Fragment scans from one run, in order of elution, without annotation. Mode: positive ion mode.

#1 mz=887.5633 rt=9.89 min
> 683.0278   22
> 628.5365   71
> 627.5399   100
> 584.1736   18
> 497.8424   23
> 192.1370   18
> 184.0744   44
> 109.1021   18
> 90.9722   19
> 81.0684   31

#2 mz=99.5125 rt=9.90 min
> 98.0086   24
> 97.0096   100
> 96.9844   2
> 96.0075   4
> 89.0020   13
> 88.0056   40
> 87.0044   5
> 83.9966   4
> 79.9982   5
> 78.9973   6

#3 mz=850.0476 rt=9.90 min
> 850.0375   14
> 808.9922   22
> 808.0014   100
> 675.9670   6
> 426.9849   6
> 299.9244   10
> 248.9173   12
> 245.9400   7
> 225.9288   6
> 184.0754   19

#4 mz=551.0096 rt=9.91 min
> 537.9948   21
> 537.4909   19
> 536.9769   24
> 528.9924   45
> 527.9891   100
> 488.2981   27
> 471.9886   16
> 229.9258   21
> 117.9611   21
> 115.0801   16

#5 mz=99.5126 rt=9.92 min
> 98.0068   32
> 97.0093   100
> 93.9533   3
> 89.0022   20
> 88.0044   68
> 87.0056   5
> 83.9969   3
> 82.9952   3
> 78.9990   9
> 76.0185   2

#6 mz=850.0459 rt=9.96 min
> 850.0428   8
> 809.0015   21
> 807.9980   100
> 807.9119   7
> 676.9850   7
> 357.9476   7
> 254.9538   8
> 245.9417   11
> 227.9296   8
> 184.0738   28

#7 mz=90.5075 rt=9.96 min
> 89.0030   20
> 88.0036   100
> 78.9988   80

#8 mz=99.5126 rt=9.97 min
> 98.0086   17
> 97.0097   100
> 96.0101   5
> 93.9354   2
> 89.0008   6
> 88.0051   51
> 87.9549   2
> 87.0035   7
> 79.0001   8
> 77.9990   3

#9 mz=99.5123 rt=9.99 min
> 98.0059   17
> 97.0094   100
> 96.0109   4
> 93.0016   6
> 89.0015   17
> 88.0046   61
> 87.0053   5
> 83.9953   5
> 79.9956   5
> 78.9981   23

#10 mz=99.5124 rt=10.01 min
> 98.0073   28
> 97.0097   100
> 96.0098   12
> 89.0029   8
> 88.0040   31
> 87.0063   4
> 80.9977   2
> 78.9989   12

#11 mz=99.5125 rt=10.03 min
> 98.0075   12
> 97.0091   100
> 89.0038   4
> 88.0046   58
> 87.0085   3
> 83.9978   3
> 79.9968   11
> 78.9975   6
> 78.9853   3

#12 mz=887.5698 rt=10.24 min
> 844.0009   16
> 629.5419   30
> 628.5376   32
> 627.5399   100
> 518.7767   19
> 449.0228   18
> 341.3038   33
> 285.0031   19
> 269.0032   16
> 95.0860   16

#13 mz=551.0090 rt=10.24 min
> 537.9929   31
> 536.9962   100
> 528.4971   34
> 527.9843   62
> 451.9495   23
> 420.2470   25
> 184.0707   55
> 117.9595   30
> 95.0083   46
> 84.0270   24

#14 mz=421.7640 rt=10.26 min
> 402.2313   34
> 381.1396   29
> 372.7042   31
> 337.1761   60
> 302.2780   29
> 259.2491   36
> 184.0721   100
> 124.9971   42
> 116.9742   29
> 86.0967   62

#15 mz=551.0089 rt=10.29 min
> 537.9943   33
> 537.0011   100
> 528.9868   58
> 527.9911   88
> 526.9987   44
> 441.4830   41
> 143.9785   24
> 117.9564   32
> 115.9632   80
> 95.0113   24

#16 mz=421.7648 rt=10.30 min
> 419.2583   94
> 337.1678   97
> 225.0437   100
> 221.8711   58
> 203.0231   56
> 201.0114   65
> 189.0166   65
> 181.0819   63
> 140.0414   76
> 86.0982   94

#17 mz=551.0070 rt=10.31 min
> 539.5016   25
> 538.0001   39
> 537.5095   50
> 536.9905   100
> 527.9899   96
> 526.4941   30
> 480.9943   26
> 337.1676   26
> 115.9626   43
> 95.0100   29

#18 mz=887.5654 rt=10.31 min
> 629.5835   9
> 628.5338   42
> 627.5309   100
> 625.5188   9
> 305.9763   14
> 284.0028   15
> 272.1118   10
> 253.1034   11
> 184.0751   36
> 143.0833   11

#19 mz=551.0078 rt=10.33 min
> 537.9915   67
> 537.5038   33
> 536.9962   100
> 528.9857   54
> 528.4844   27
> 527.9933   100
> 480.9873   41
> 471.9940   24
> 391.2681   20
> 117.9594   31

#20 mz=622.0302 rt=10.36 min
> 622.0297   100
> 539.9995   16
> 477.9908   7
> 413.9841   7
> 331.9499   5
> 267.9469   6
> 247.9370   5
> 245.9339   7
> 229.9253   5
> 225.9231   5

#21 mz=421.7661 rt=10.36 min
> 421.7696   100
> 387.3447   42
> 377.2253   74
> 371.7077   42
> 337.1688   95
> 220.0122   45
> 189.0044   60
> 184.0781   73
> 145.0160   47
> 137.1008   44

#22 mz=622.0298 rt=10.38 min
> 622.0292   100
> 558.0286   3
> 540.0077   10
> 477.9953   6
> 393.9784   4
> 274.9275   3
> 254.9305   3
> 248.9140   5
> 247.9330   3
> 229.9218   6

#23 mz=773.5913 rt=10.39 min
> 773.5886   14
> 771.5833   3
> 770.5941   4
> 769.5918   10
> 693.9822   5
> 186.0791   5
> 185.0760   8
> 184.0738   100
> 124.9995   9
> 86.0953   7

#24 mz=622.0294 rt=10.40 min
> 622.0299   100
> 558.0159   9
> 540.0085   15
> 477.9896   5
> 475.9928   7
> 393.9664   4
> 331.9545   9
> 269.9388   8
> 244.9339   4
> 225.9305   7

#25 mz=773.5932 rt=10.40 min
> 773.5974   10
> 771.5934   5
> 770.5908   5
> 769.5961   12
> 693.9979   4
> 482.7169   3
> 249.0636   3
> 185.0772   8
> 184.0744   100
> 124.9995   8

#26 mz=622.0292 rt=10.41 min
> 622.0292   100
> 540.0062   13
> 476.0079   4
> 475.9490   4
> 455.9817   4
> 403.2848   3
> 265.9459   3
> 245.9425   4
> 229.9212   4
> 208.9672   3

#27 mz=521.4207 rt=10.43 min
> 521.4262   94
> 485.3996   98
> 465.3782   73
> 399.3166   60
> 303.2439   73
> 219.1797   69
> 184.0730   100
> 151.0810   91
> 123.0397   57
> 95.0855   85

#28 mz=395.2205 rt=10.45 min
> 372.2043   32
> 367.1962   100
> 349.1865   78
> 331.1798   75
> 313.1704   26
> 264.2714   26
> 184.0737   58
> 177.0021   37
> 176.9887   40
> 157.0177   29

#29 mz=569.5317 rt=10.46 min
> 569.5349   100
> 567.4799   8
> 566.3361   11
> 478.3294   8
> 317.2431   6
> 309.1617   7
> 270.8993   7
> 218.8398   6
> 184.0712   6
> 101.0434   10

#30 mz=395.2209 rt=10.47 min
> 372.2058   44
> 369.1922   41
> 367.1973   88
> 351.1846   38
> 349.1884   100
> 331.1805   75
> 198.9996   30
> 189.0057   41
> 174.9905   38
> 157.0169   29

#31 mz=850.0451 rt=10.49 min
> 850.0483   8
> 809.0131   16
> 808.0042   100
> 807.9219   7
> 675.9961   6
> 543.9622   8
> 245.9331   9
> 227.9262   9
> 184.0746   49
> 85.1023   6

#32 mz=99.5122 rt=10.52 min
> 98.0054   24
> 97.0097   100
> 96.9701   3
> 89.0028   7
> 88.0041   82
> 84.9956   3
> 83.9951   3
> 79.9981   5
> 78.9988   10
> 76.9326   4

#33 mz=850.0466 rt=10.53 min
> 850.0593   22
> 809.0034   26
> 808.0034   100
> 742.5461   6
> 675.9797   6
> 563.9628   6
> 453.2465   7
> 226.0246   7
> 184.0714   31
> 131.0656   5

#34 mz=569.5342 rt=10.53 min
> 569.5370   100
> 567.3472   24
> 567.2969   26
> 545.9529   17
> 419.4094   18
> 294.0862   17
> 268.8654   17
> 208.1517   18
> 133.1033   20
> 109.0996   17

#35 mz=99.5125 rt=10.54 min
> 98.0082   14
> 97.0794   3
> 97.0094   100
> 96.0099   5
> 89.0025   9
> 88.9376   3
> 88.0042   63
> 83.9975   6
> 79.9959   5
> 78.9994   9

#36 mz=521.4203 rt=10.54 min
> 521.4222   100
> 503.4196   37
> 405.3828   30
> 393.7719   27
> 391.3639   29
> 361.2684   30
> 184.0731   27
> 135.0800   28
> 111.0458   43
> 101.0581   40

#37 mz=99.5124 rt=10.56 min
> 98.0066   21
> 97.0095   100
> 94.0283   4
> 92.9486   4
> 90.0038   4
> 89.0019   16
> 88.0044   83
> 87.0052   4
> 83.9965   5
> 78.9982   14

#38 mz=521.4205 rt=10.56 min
> 521.4247   100
> 504.4259   34
> 503.4055   67
> 379.2954   34
> 193.1601   39
> 163.1448   37
> 134.1035   33
> 111.0445   67
> 101.0584   38
> 95.0859   44

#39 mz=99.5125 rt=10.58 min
> 98.0061   28
> 97.0096   100
> 93.0011   3
> 89.0028   18
> 88.0047   55
> 87.0062   4
> 83.9948   4
> 79.9953   5
> 78.9984   16
> 76.9330   4

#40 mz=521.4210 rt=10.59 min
> 521.4263   100
> 504.4295   27
> 503.4079   28
> 501.3944   30
> 454.2162   27
> 441.1367   26
> 210.1305   25
> 157.1003   27
> 119.0823   27
> 101.0602   64

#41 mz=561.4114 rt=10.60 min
> 561.4077   72
> 559.3783   33
> 559.1310   100
> 422.2707   18
> 416.3980   17
> 412.7873   22
> 404.7298   19
> 195.1002   18
> 184.0745   28
> 149.0979   18

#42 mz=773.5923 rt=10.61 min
> 773.5918   11
> 771.6069   5
> 770.5855   4
> 769.6044   3
> 769.5744   3
> 736.0318   3
> 185.0767   11
> 184.0728   100
> 125.0002   6
> 86.0989   2

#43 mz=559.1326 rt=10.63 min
> 559.1329   100
> 557.3832   8
> 524.6722   8
> 426.8365   7
> 247.9330   8
> 246.9226   8
> 227.0263   8
> 224.0159   7
> 184.0777   8
> 133.0842   7

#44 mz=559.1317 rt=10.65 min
> 559.1301   100
> 557.3701   5
> 536.9867   5
> 514.1168   4
> 507.3611   5
> 357.0663   5
> 356.0695   5
> 225.0691   5
> 223.0571   4
> 178.1147   4

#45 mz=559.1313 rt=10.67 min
> 559.1303   100
> 514.7898   5
> 421.2836   9
> 380.1875   5
> 225.1094   6
> 225.0591   7
> 223.0601   5
> 217.9834   5
> 184.0823   5
> 161.0950   5

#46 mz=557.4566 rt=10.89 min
> 557.4548   100
> 540.4621   29
> 535.2571   25
> 465.3544   22
> 449.3574   29
> 417.7863   27
> 394.7939   22
> 233.1508   21
> 133.1011   22
> 95.0893   35

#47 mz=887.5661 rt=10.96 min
> 630.5620   25
> 629.5416   37
> 628.5404   83
> 627.5341   100
> 341.3109   29
> 305.9850   40
> 284.0001   57
> 184.0751   40
> 133.1010   34
> 83.0219   25

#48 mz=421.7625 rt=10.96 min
> 421.7597   77
> 411.2864   53
> 395.2239   55
> 377.2234   58
> 234.0077   46
> 203.0226   62
> 189.0193   50
> 184.0718   100
> 163.0151   45
> 86.0961   71

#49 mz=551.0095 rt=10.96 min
> 537.9791   28
> 537.4941   51
> 536.9950   81
> 529.4965   26
> 528.9951   48
> 527.9980   100
> 527.8892   26
> 480.9923   48
> 141.0891   23
> 95.0092   24

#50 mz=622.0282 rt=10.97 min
> 622.0258   100
> 558.0337   7
> 540.0062   14
> 478.0096   5
> 455.9862   7
> 393.9671   8
> 269.9334   4
> 264.2739   4
> 137.0069   5
> 125.9959   4

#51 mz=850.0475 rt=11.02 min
> 850.0412   27
> 809.0038   14
> 807.9966   100
> 675.9738   6
> 248.9168   6
> 246.9234   6
> 245.9404   7
> 243.9456   5
> 184.0746   31
> 175.9834   7

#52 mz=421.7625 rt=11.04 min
> 337.1696   100
> 243.0770   21
> 191.0237   24
> 185.0065   27
> 184.0695   39
> 165.0293   24
> 160.9750   22
> 124.9968   29
> 95.0871   22
> 86.0952   39

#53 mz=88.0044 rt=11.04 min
> 88.0043   100
> 83.9959   19
> 77.9983   16
> 76.9306   10

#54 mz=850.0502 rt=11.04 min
> 850.0507   9
> 847.6215   5
> 808.9961   10
> 808.0027   100
> 675.9930   8
> 348.9709   5
> 248.9139   6
> 198.0923   6
> 184.0750   34
> 86.0940   5

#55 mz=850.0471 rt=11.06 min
> 850.0428   27
> 809.0029   27
> 808.0075   100
> 708.4958   6
> 556.5709   5
> 541.7188   5
> 319.9282   5
> 184.0739   48
> 140.9859   4
> 125.0003   5

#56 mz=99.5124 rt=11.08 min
> 98.0077   25
> 97.0096   100
> 89.0027   9
> 88.0044   41
> 79.9962   7
> 78.9984   14

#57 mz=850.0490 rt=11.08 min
> 850.0424   12
> 809.0046   20
> 807.9995   100
> 807.9334   5
> 675.9738   8
> 543.9045   5
> 245.9393   9
> 228.9049   6
> 184.0736   37
> 175.9986   6

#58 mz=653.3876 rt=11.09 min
> 653.3887   100
> 473.6817   13
> 450.2214   14
> 437.5141   16
> 436.2159   21
> 351.1518   13
> 271.0569   15
> 243.0811   16
> 237.1119   12
> 184.0594   15

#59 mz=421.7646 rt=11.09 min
> 419.2612   50
> 399.3035   53
> 395.2447   58
> 339.1585   86
> 337.1649   55
> 293.2275   48
> 236.2414   73
> 208.0704   54
> 185.0238   65
> 184.0733   100

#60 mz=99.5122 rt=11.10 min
> 98.0059   20
> 97.0095   100
> 89.0023   13
> 88.0043   42
> 87.0019   3
> 84.9447   3
> 83.9979   4
> 79.9982   4
> 78.9987   13

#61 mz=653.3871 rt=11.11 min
> 653.3894   100
> 651.4064   32
> 550.5824   18
> 371.1049   15
> 364.4150   17
> 280.9891   14
> 254.1073   16
> 223.0927   16
> 184.0677   26
> 183.0623   22

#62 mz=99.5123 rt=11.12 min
> 98.0061   37
> 97.0092   100
> 89.0011   10
> 88.0046   58
> 79.9977   3
> 78.9991   7

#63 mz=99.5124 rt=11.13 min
> 98.0066   43
> 97.0099   100
> 89.0021   13
> 88.0045   64
> 83.9947   3
> 79.9966   7
> 78.9991   10

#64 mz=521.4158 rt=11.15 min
> 519.4161   43
> 505.4272   52
> 503.4148   100
> 501.4025   31
> 405.2923   27
> 369.2794   28
> 265.2202   34
> 165.0924   26
> 125.0874   29
> 99.0426   36

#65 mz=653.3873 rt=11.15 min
> 653.3816   100
> 651.4919   15
> 651.3409   16
> 575.8976   16
> 462.7098   16
> 309.8603   18
> 255.1197   17
> 199.0333   15
> 184.0747   19
> 157.0186   14

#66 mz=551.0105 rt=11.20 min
> 537.9914   34
> 537.5057   22
> 536.9834   36
> 528.9918   56
> 528.4933   26
> 527.9913   100
> 481.9939   17
> 394.2025   17
> 387.1101   22
> 117.9610   33

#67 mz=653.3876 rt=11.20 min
> 653.3947   100
> 649.4016   17
> 372.1744   32
> 371.1743   19
> 321.2365   25
> 251.1318   18
> 214.1241   17
> 210.1667   19
> 198.9943   19
> 167.0363   18

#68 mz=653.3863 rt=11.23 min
> 653.3948   100
> 610.6450   18
> 547.6434   14
> 446.3929   16
> 415.1933   18
> 363.6857   15
> 241.0921   14
> 215.0234   14
> 195.9997   15
> 189.0088   16

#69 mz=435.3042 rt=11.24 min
> 433.2554   37
> 427.2856   22
> 426.7952   16
> 426.2930   20
> 362.1592   18
> 316.1379   18
> 191.0379   18
> 184.0733   100
> 163.0135   18
> 124.9952   24

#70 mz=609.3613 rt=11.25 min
> 609.3613   100
> 533.6837   9
> 518.9582   10
> 506.3524   19
> 371.1035   13
> 239.2356   13
> 207.0314   9
> 167.0584   12
> 136.9772   9
> 86.1006   9

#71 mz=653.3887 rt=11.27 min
> 653.3899   100
> 577.4749   14
> 420.1782   11
> 272.9498   12
> 249.1162   12
> 230.1128   10
> 223.0652   12
> 167.9743   11
> 167.0988   15
> 155.0362   13

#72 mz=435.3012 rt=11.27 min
> 433.2771   46
> 433.2556   52
> 262.2474   45
> 256.0182   29
> 211.0269   24
> 191.0018   35
> 185.0786   39
> 184.0712   100
> 181.0503   24
> 99.0788   26

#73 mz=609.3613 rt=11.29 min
> 609.3654   100
> 594.3596   18
> 507.3564   21
> 506.3593   27
> 371.1057   21
> 355.0760   24
> 314.0407   18
> 309.1352   32
> 299.0631   21
> 86.0953   17

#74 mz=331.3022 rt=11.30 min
> 331.3024   100
> 285.9071   14
> 283.9013   24
> 265.8779   12
> 258.8633   19
> 242.8243   16
> 223.8631   19
> 200.1187   15
> 115.9658   16
> 91.0568   15

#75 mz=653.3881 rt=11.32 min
> 653.3893   100
> 651.3959   23
> 499.0208   18
> 487.3340   16
> 247.0646   17
> 213.0498   16
> 199.0587   21
> 197.0148   21
> 184.0767   18
> 179.0706   15

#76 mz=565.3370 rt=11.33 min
> 565.3394   100
> 557.9277   11
> 419.3087   12
> 410.9961   12
> 324.0375   10
> 294.8195   11
> 252.9107   10
> 218.8462   12
> 191.9637   11
> 184.0701   12

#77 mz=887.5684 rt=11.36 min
> 883.5549   17
> 628.5427   55
> 627.5430   100
> 627.4670   20
> 341.3041   30
> 339.2943   24
> 305.9745   28
> 267.9990   22
> 184.0708   52
> 133.1030   24

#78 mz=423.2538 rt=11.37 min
> 423.2562   33
> 401.2450   32
> 400.2349   54
> 395.2253   100
> 377.2130   41
> 359.2077   48
> 341.1954   60
> 189.0069   59
> 184.0739   87
> 143.0016   35

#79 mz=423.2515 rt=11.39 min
> 421.2911   48
> 397.2318   58
> 395.2282   73
> 377.2228   100
> 359.2089   71
> 341.2177   44
> 190.9988   52
> 187.0050   33
> 174.9885   33
> 158.9949   35

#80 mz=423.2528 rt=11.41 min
> 400.2365   42
> 397.2246   59
> 395.2296   100
> 377.2245   62
> 359.2143   98
> 191.0023   49
> 189.0045   77
> 184.0754   49
> 174.9875   47
> 86.0979   54

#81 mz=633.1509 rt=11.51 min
> 633.1544   100
> 631.3640   9
> 629.5402   9
> 479.2548   7
> 282.0495   7
> 225.0645   6
> 225.0419   9
> 223.0663   9
> 185.0791   6
> 177.9861   9

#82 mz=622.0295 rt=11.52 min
> 622.0300   100
> 620.4777   4
> 619.4869   3
> 618.4821   15
> 540.0067   4
> 475.9954   5
> 413.9727   6
> 331.9555   4
> 245.9379   5
> 229.9251   4

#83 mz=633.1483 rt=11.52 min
> 633.1512   100
> 359.0527   5
> 301.0584   6
> 297.0950   6
> 297.0793   6
> 287.0026   5
> 286.0117   4
> 268.0018   6
> 224.0550   6
> 223.0633   6

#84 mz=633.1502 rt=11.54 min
> 633.1529   100
> 506.3340   4
> 374.0967   4
> 373.1068   7
> 271.0639   5
> 208.0214   4
> 166.1705   5
> 153.1315   4
> 139.0771   4
> 123.0448   6

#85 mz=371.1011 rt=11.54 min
> 355.0722   55
> 339.1846   18
> 331.3048   100
> 314.2876   20
> 303.0098   21
> 299.0613   23
> 285.0107   35
> 184.0725   26
> 131.0929   19
> 117.0773   26

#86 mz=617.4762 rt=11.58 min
> 617.4689   100
> 558.0142   19
> 540.0020   69
> 421.1143   20
> 410.9657   24
> 337.2346   33
> 311.9512   24
> 277.0362   19
> 185.9522   20
> 184.0717   40

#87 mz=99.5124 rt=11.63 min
> 98.0073   29
> 97.1309   3
> 97.0097   100
> 93.0004   3
> 89.0028   10
> 88.0047   50
> 83.9958   5
> 79.9969   4
> 78.9987   18

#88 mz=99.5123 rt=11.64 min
> 98.0068   41
> 97.0090   91
> 96.0124   6
> 94.0017   12
> 89.0004   10
> 88.0051   100
> 87.9379   4
> 84.9959   5
> 83.9989   12
> 78.9986   17

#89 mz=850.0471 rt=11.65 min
> 850.0393   15
> 831.5698   7
> 808.9863   11
> 808.0075   100
> 359.9476   8
> 248.9195   7
> 236.9572   9
> 225.9308   6
> 184.0741   72
> 125.0028   8

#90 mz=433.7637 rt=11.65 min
> 361.1706   20
> 263.0588   9
> 189.0058   10
> 184.0733   100
> 179.0182   10
> 174.9894   9
> 163.0179   27
> 143.0023   9
> 124.9968   9
> 86.0967   29

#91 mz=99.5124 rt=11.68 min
> 98.0058   24
> 97.0095   100
> 89.0017   17
> 88.0421   3
> 88.0048   90
> 83.9960   9
> 79.9959   5
> 79.0005   27

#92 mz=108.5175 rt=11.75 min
> 106.0134   30
> 102.0487   9
> 98.0141   24
> 97.0100   100
> 91.9956   14
> 88.0043   47
> 85.0069   11
> 84.0050   10
> 78.9999   13

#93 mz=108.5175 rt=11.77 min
> 106.9143   4
> 106.0157   10
> 101.0135   11
> 100.9568   9
> 98.0159   51
> 97.0107   100
> 93.9569   10
> 92.9049   6
> 83.9961   12
> 75.9444   8

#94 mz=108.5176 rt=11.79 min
> 107.0110   22
> 106.0150   39
> 101.0153   10
> 98.9997   11
> 98.0141   63
> 97.0107   100
> 93.0027   25
> 88.0041   40
> 78.9997   21

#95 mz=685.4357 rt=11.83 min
> 685.4355   100
> 653.4366   10
> 581.5991   11
> 431.1097   14
> 359.0309   14
> 301.7834   11
> 197.1237   9
> 184.0751   25
> 182.0188   11
> 123.0380   11

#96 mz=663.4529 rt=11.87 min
> 663.4599   100
> 608.3820   26
> 607.3958   54
> 551.3302   39
> 496.2722   29
> 495.2620   66
> 440.2095   19
> 439.2009   67
> 383.1398   20
> 327.0798   47

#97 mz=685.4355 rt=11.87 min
> 685.4374   100
> 327.8417   9
> 297.0755   12
> 278.0999   8
> 229.0792   9
> 184.0712   9
> 169.0901   8
> 140.0638   9
> 137.0084   8
> 92.0560   10

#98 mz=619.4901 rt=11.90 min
> 619.4883   100
> 617.4722   26
> 540.0046   23
> 477.9897   18
> 393.9684   18
> 339.2536   51
> 289.9424   15
> 243.9394   17
> 229.9270   19
> 125.9920   16

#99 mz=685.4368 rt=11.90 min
> 685.4379   100
> 557.2782   8
> 487.2899   7
> 368.0271   8
> 334.1792   8
> 299.0620   9
> 184.0745   9
> 168.9796   7
> 165.0194   8
> 123.1175   8

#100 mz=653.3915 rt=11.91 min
> 653.3901   100
> 650.4180   23
> 393.1974   32
> 392.1862   20
> 391.1973   61
> 389.1834   16
> 373.1815   28
> 203.0263   19
> 174.9899   17
> 172.9940   24

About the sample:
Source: Homo sapiens
MS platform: maXis 4G
Preparation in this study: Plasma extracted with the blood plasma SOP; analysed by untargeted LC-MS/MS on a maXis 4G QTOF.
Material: blood plasma
Clinical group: healthy
Title: Nobel twin study blood plasma
